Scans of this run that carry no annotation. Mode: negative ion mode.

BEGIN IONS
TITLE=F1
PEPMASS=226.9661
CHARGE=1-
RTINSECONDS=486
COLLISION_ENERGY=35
92.9953 51
102.9882 35
130.9835 100
142.9922 77
158.9783 31
162.9985 46
205.7644 12
END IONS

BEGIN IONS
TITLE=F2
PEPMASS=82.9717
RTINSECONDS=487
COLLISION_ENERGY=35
53.8810 97
57.7408 82
58.9858 100
61.0028 76
END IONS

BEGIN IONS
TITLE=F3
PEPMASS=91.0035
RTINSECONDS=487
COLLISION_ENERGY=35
58.1477 80
63.0563 82
68.4043 92
72.5637 100
72.7407 77
73.3893 85
85.0733 75
END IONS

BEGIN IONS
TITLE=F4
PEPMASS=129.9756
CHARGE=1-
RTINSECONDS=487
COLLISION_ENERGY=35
61.9881 100
END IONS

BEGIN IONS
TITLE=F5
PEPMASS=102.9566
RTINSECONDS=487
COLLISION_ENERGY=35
50.3467 95
55.0113 91
64.7586 98
91.8437 100
97.4684 95
END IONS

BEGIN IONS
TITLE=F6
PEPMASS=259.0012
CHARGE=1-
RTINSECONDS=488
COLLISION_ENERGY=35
57.0529 8
58.9585 12
59.0050 8
61.9879 30
102.9485 100
146.9382 53
154.9923 97
174.9989 42
191.9461 14
194.7878 9
195.0043 8
198.9819 12
END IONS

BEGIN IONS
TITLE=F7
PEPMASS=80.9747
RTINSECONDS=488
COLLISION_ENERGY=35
50.1217 82
58.8814 99
60.3990 93
73.8171 100
END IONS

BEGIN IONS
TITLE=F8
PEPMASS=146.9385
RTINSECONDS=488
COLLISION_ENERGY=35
61.9881 100
END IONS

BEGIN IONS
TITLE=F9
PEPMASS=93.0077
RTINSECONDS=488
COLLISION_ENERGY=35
52.1420 98
53.7224 86
55.8996 100
56.2415 88
60.0551 99
60.3247 88
63.8444 92
82.3084 93
90.9099 97
END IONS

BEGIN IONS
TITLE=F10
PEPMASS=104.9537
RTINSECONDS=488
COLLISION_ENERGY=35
56.5992 80
60.0839 87
63.1203 100
72.6133 83
END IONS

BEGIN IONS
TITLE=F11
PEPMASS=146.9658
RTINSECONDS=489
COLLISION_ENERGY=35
61.9881 100
END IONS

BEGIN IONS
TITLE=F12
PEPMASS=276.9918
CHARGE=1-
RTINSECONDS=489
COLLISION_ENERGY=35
57.9084 2
61.9879 5
69.0077 2
146.0855 2
162.9984 3
170.9871 5
187.8812 3
192.9892 100
212.9957 7
217.0361 3
END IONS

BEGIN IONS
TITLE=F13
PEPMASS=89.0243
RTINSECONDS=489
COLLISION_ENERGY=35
57.9517 16
71.6572 12
85.4637 14
89.0241 100
END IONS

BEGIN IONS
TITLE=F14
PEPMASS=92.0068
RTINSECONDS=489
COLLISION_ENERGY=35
58.7610 100
66.2117 81
71.5258 82
76.7617 99
86.1481 96
END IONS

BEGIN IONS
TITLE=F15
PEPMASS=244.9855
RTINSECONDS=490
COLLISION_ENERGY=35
68.9953 11
167.8945 6
180.9892 100
204.9889 16
END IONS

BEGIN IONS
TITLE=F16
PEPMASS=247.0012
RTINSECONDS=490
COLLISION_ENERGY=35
53.0224 17
68.9954 24
92.9955 100
94.9945 60
112.9850 18
116.0698 16
176.9979 97
178.9933 19
238.2015 18
END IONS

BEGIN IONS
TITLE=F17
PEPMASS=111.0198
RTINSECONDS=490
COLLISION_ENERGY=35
58.9211 100
78.0727 73
78.9585 97
END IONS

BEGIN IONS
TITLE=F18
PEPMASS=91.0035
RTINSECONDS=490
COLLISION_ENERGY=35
63.5855 82
65.7151 100
END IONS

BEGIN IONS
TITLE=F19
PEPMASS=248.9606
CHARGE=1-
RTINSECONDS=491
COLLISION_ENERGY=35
55.9951 4
60.9693 4
72.0373 4
75.0886 4
92.9194 11
103.9806 4
112.9853 100
126.9146 4
136.9095 7
233.0135 4
244.0420 3
END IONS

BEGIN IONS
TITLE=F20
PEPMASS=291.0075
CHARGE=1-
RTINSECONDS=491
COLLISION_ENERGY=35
55.0623 5
60.0681 4
61.9879 12
62.9431 5
79.9104 5
82.9716 4
92.9954 8
116.9955 28
130.9921 7
166.9924 52
183.0065 4
186.9986 100
207.0047 26
241.9220 5
END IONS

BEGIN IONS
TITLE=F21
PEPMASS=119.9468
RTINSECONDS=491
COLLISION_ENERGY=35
61.9881 100
85.9804 5
91.9171 5
108.9938 5
END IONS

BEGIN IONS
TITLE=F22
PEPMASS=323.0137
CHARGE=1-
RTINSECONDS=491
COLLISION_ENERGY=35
61.9882 44
84.0045 9
102.9565 12
119.9466 58
120.0020 11
128.9956 16
129.1071 9
135.0574 9
169.1604 9
178.9924 90
187.9276 9
192.9896 12
198.9987 100
209.9712 11
219.0050 46
239.0109 20
243.1698 10
264.1124 9
END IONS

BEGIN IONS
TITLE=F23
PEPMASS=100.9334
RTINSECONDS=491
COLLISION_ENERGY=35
62.3424 83
64.3057 100
65.7570 77
69.4686 77
70.5019 74
71.5466 75
85.4782 88
END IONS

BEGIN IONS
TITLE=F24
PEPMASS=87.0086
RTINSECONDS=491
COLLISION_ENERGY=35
70.6388 100
81.4056 99
END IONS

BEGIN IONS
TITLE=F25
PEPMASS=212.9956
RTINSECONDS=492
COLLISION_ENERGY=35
58.9350 25
139.8150 22
149.9797 31
149.9870 38
150.0022 42
150.0095 43
168.9890 41
192.9891 100
END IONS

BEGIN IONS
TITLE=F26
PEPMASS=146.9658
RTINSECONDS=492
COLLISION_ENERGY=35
61.9881 100
END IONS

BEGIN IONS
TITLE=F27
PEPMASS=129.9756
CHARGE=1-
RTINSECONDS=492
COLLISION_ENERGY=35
61.9881 100
END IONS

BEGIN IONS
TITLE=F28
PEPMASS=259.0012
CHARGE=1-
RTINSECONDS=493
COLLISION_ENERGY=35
58.9586 16
61.9879 23
102.9485 87
121.0040 7
121.9960 7
146.9384 47
154.9922 100
158.8819 8
174.9986 53
191.9460 8
195.0052 8
198.9827 9
END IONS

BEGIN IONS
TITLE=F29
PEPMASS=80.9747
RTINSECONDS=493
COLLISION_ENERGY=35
51.4601 100
68.9666 92
END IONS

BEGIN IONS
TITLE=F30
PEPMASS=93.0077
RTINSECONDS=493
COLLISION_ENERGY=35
50.3016 68
50.4182 70
63.6523 83
70.4256 100
76.3544 72
80.4589 73
81.4357 72
81.9925 90
END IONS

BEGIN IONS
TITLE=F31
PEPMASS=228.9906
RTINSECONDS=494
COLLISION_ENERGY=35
68.9956 64
92.9276 23
92.9954 77
104.9639 12
112.9853 100
142.9919 21
149.9879 16
150.0014 13
167.0868 14
182.9881 14
199.2319 13
END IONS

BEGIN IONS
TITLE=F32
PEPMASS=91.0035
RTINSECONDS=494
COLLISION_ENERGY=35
65.9024 100
68.0243 96
70.0971 100
73.0976 91
END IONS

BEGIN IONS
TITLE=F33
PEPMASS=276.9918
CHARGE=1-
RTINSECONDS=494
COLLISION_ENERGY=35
61.9880 4
121.8893 3
136.9283 2
142.9923 3
170.9865 4
192.9892 100
210.0128 2
212.9953 14
216.9904 3
245.8505 2
END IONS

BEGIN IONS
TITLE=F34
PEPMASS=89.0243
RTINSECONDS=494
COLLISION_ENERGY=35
56.8453 16
57.2464 16
57.3387 17
61.2931 16
70.1084 15
70.9415 13
72.6897 15
74.2350 15
77.4902 15
89.0242 100
END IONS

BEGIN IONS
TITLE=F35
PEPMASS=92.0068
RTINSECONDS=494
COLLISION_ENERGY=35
59.3213 76
64.1165 88
67.0758 100
END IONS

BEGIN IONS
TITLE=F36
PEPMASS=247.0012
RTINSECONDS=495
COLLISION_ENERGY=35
68.9955 34
79.9293 12
80.0125 12
92.9954 100
94.9947 69
109.9417 14
112.9853 18
113.0016 16
173.1557 13
176.9979 91
END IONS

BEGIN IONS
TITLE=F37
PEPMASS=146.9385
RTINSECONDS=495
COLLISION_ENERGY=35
61.9881 100
END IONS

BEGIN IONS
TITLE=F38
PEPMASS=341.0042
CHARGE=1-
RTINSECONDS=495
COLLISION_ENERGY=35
61.9879 14
146.9657 7
216.9893 100
236.9955 38
250.0639 5
257.0019 12
END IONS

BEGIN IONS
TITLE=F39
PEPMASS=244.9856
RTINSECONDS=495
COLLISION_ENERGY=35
61.9879 20
65.9347 10
68.9953 19
90.9200 11
123.9146 11
154.9924 14
163.9692 10
180.9890 100
191.1847 11
204.9889 54
END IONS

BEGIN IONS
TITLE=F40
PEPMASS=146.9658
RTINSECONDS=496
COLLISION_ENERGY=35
61.9881 100
END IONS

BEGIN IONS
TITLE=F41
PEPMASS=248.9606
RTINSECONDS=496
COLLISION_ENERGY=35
92.9197 10
112.9854 100
136.9095 8
164.9967 4
166.1745 4
END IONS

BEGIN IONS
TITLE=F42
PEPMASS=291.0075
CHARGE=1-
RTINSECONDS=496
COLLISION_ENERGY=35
61.9880 9
66.9874 5
92.9953 7
99.9487 4
108.8523 5
109.9615 5
116.9954 31
161.1567 5
166.9924 48
182.9875 5
184.0797 5
186.9985 100
206.9619 5
207.0053 30
257.0017 4
END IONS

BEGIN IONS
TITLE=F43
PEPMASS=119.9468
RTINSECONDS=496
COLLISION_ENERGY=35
51.6275 5
53.4934 5
54.2855 4
58.3634 5
58.7790 5
61.3627 6
61.9881 100
102.0066 5
106.0063 5
END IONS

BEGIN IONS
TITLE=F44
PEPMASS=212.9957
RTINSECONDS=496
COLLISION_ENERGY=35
52.0268 34
65.8934 27
101.8638 33
127.1603 32
152.9948 28
172.0715 29
172.8396 28
192.9891 100
END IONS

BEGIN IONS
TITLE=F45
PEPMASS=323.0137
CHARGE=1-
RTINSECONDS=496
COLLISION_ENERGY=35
50.0609 10
60.9703 10
61.9881 60
62.0336 11
86.8983 11
90.9853 12
119.9466 43
128.9956 17
137.0936 11
178.9924 100
192.9890 13
193.8756 11
198.9988 80
219.0051 58
242.9878 16
END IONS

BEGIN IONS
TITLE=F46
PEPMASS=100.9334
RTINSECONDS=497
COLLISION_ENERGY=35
58.9794 100
59.5096 85
67.2695 81
76.8724 91
92.3597 94
END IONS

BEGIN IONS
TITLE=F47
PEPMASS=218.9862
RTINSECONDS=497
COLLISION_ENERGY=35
58.9434 39
80.0913 36
111.0476 37
115.1556 32
119.8714 36
134.0171 36
154.9468 100
165.2034 40
183.7818 38
218.9865 82
END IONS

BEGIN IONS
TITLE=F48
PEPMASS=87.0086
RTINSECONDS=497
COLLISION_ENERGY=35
61.5716 64
63.0398 71
71.3020 66
76.6450 71
87.0083 100
END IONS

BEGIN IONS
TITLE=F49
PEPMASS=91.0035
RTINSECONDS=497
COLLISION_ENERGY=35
61.6638 90
66.4698 81
71.2155 100
73.8169 87
78.9094 86
END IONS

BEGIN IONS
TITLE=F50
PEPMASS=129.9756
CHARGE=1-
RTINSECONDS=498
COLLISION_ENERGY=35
61.9881 100
END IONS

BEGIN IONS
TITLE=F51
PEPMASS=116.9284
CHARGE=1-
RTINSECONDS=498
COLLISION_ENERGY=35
50.8984 5
58.0050 6
73.0291 18
78.9865 4
86.0840 6
99.9255 100
100.8677 4
108.0216 4
116.9282 67
END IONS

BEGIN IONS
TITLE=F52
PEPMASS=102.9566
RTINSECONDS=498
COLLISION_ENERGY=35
51.1827 100
54.9160 98
75.5516 97
87.2747 91
END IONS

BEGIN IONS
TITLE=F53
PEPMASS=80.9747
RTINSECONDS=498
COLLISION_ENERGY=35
67.2980 94
70.4014 91
70.9806 100
73.6966 98
73.7100 100
END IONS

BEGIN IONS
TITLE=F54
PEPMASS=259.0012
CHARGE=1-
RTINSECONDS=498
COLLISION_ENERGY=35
58.9586 25
61.9880 43
71.8821 10
85.8834 11
91.0453 11
102.9485 100
146.9384 81
154.9922 65
174.9985 50
191.9458 15
194.8933 10
198.9827 14
END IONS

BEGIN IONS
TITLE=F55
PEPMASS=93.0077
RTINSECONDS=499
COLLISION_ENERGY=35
50.5772 90
60.2228 88
63.5332 83
64.3125 86
65.2873 79
70.4464 80
73.1545 100
74.4425 89
82.7433 76
91.3812 84
END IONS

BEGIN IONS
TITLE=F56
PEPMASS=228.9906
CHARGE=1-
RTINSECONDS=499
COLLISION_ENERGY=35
68.9953 33
92.9275 15
92.9955 100
112.9853 43
132.9805 11
142.9921 14
164.9223 7
208.9841 25
228.9904 8
END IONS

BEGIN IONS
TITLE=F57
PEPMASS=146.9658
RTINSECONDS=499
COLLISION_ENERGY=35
61.9881 100
END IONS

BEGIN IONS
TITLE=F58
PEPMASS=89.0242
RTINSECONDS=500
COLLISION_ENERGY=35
55.1197 13
56.0809 14
56.1724 15
56.7772 16
65.4366 15
66.7307 16
72.5811 14
89.0241 100
END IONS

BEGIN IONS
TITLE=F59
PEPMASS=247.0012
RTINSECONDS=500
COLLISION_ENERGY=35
68.9953 41
92.9955 100
94.9946 28
109.1029 8
112.9851 14
113.0017 49
132.8806 9
176.9981 69
END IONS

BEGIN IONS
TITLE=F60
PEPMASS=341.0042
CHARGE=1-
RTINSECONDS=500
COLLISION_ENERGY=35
61.9879 20
75.1067 5
146.9657 7
176.0545 5
204.1124 5
216.9892 100
236.9955 56
257.0013 11
263.7241 5
278.1822 5
END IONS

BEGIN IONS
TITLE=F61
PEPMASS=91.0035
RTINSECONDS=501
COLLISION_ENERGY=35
65.8509 82
68.9381 87
69.6036 90
76.1447 93
77.6221 92
78.6751 84
84.0723 82
84.6608 100
89.2676 78
END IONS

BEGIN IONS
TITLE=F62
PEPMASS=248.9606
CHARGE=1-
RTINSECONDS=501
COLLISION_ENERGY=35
74.0379 3
76.0176 3
92.9196 7
93.0342 8
112.9853 100
116.9956 3
121.9997 3
136.9094 3
143.1228 3
166.8345 3
END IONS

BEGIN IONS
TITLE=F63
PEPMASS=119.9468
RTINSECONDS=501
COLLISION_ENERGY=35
54.0013 4
56.2943 4
56.4826 5
57.5323 5
58.3982 4
61.9881 100
68.8146 5
76.8386 5
92.4876 6
END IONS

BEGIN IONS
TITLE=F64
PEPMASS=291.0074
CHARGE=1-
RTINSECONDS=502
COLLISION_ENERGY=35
61.9879 6
81.9548 5
92.9954 13
116.9956 34
125.1018 5
166.9922 58
186.9986 100
207.0048 35
216.1777 7
227.0109 7
230.9889 8
END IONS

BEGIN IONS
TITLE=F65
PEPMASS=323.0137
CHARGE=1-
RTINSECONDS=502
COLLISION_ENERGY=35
58.9394 9
61.9881 53
71.0252 10
102.9565 12
119.9468 46
178.9924 95
192.9888 30
194.9874 12
198.9985 100
214.9939 11
219.0049 50
239.0113 20
243.0711 9
END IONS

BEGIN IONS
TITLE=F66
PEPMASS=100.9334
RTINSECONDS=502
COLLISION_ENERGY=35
54.2645 94
58.9809 82
68.7491 100
76.4200 87
93.3270 88
END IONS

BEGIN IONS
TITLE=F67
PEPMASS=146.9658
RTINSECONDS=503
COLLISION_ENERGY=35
61.9881 100
END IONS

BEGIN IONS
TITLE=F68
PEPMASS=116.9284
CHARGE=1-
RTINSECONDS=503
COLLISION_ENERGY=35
73.0291 18
81.0795 5
99.9255 100
116.9283 59
END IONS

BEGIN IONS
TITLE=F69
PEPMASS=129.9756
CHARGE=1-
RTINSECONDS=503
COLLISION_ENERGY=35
61.9881 100
END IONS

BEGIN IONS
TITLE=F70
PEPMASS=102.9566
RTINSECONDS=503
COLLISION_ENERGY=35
51.8341 96
56.6271 78
66.6741 100
81.6817 98
96.6208 92
END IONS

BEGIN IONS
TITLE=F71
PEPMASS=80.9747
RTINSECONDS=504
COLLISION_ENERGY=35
53.7862 100
68.2504 98
69.8248 96
END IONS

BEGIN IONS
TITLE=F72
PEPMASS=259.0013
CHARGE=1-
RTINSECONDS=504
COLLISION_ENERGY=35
58.9586 19
61.9879 22
65.9672 7
102.9485 100
103.8876 7
146.9384 51
149.9833 8
149.9901 10
150.0043 10
154.9924 64
174.9985 28
191.9465 10
196.0164 8
END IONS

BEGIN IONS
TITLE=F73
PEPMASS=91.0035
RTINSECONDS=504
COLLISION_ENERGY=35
50.6087 100
52.6821 86
63.5770 93
73.8409 93
76.1831 90
END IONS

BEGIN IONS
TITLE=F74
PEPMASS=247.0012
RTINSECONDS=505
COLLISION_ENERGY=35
51.0483 7
68.9955 69
89.9438 8
92.9955 100
94.9948 16
112.9853 55
113.0016 35
135.0921 7
160.8188 8
176.9978 66
END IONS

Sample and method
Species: Vibrio cholerae
Mass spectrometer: Thermo Fusion Orbitrap
Material: bacterial cells
Method: rp neg
Strain: N16961 background
Study: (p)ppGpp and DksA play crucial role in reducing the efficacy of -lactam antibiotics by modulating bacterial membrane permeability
